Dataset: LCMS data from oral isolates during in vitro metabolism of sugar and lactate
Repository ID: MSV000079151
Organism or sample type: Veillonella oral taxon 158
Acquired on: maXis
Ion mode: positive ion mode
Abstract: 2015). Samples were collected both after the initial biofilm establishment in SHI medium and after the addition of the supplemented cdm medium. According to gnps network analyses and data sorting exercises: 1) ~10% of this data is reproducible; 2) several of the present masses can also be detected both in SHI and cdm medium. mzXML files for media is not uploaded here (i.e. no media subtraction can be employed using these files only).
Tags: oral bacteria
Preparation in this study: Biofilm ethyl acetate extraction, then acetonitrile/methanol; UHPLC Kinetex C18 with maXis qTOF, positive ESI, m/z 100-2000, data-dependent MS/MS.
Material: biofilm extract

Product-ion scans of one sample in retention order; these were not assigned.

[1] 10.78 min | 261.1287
132.092 12
143.131 14
147.060 16
174.086 11
178.127 12
180.940 11
181.972 14
203.132 12
218.171 14
227.127 12
236.939 13
238.105 14
259.135 14
261.129 100

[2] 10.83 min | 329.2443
119.085 7
149.131 8
177.124 7
186.128 6
228.978 7
230.867 9
237.924 6
267.932 10
271.240 7
275.127 9
286.310 34
287.310 8
327.228 80
329.244 100

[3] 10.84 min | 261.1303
110.971 12
174.005 12
177.053 11
192.953 11
203.142 10
203.178 14
203.933 13
213.100 11
222.187 10
238.950 11
259.090 10
259.195 15
259.280 15
261.130 100

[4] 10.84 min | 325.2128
145.028 24
165.132 40
193.921 25
196.011 33
218.989 24
268.262 44
285.287 62
286.148 30
286.308 33
287.308 43
300.960 59
323.200 30
323.702 30
325.213 100

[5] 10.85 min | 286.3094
95.082 4
131.088 5
133.101 4
135.123 5
157.099 5
175.146 5
177.163 4
189.168 4
221.096 4
239.255 4
268.300 10
269.225 6
280.941 4
286.310 100

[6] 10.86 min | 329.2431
119.083 9
166.026 9
196.070 9
250.935 8
263.898 9
270.073 10
279.961 11
285.906 8
286.304 18
287.318 10
313.200 8
327.163 10
327.229 78
329.244 100

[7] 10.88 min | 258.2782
133.050 23
160.092 20
164.945 16
173.103 14
178.050 22
190.954 17
196.081 23
199.113 24
211.147 18
213.935 24
219.168 18
224.069 14
225.047 23
258.277 100

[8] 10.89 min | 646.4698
215.200 9
271.228 10
327.230 21
330.262 8
337.097 9
341.204 17
405.003 10
434.819 11
526.349 9
532.876 11
643.451 13
644.011 100
644.108 8
644.471 14

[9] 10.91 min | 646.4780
135.002 12
173.058 9
226.956 11
253.118 10
271.227 19
327.234 11
329.231 25
339.909 10
366.147 10
399.328 9
425.199 9
505.471 19
516.859 9
644.010 100

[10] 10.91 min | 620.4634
125.989 26
289.941 36
291.943 27
331.957 68
351.958 34
371.964 27
373.965 29
393.972 52
413.979 36
455.985 39
475.994 43
477.988 90
540.008 100
558.014 50

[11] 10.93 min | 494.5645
132.984 14
236.964 21
242.926 14
253.172 13
287.966 19
305.949 15
386.868 19
409.856 15
427.031 20
432.904 15
447.392 14
451.801 14
455.867 16
494.567 100

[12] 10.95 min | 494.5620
185.003 12
321.190 12
339.246 12
375.888 14
402.956 12
405.877 14
430.873 14
444.496 21
446.201 11
450.884 11
452.208 12
473.776 13
476.062 13
494.567 100
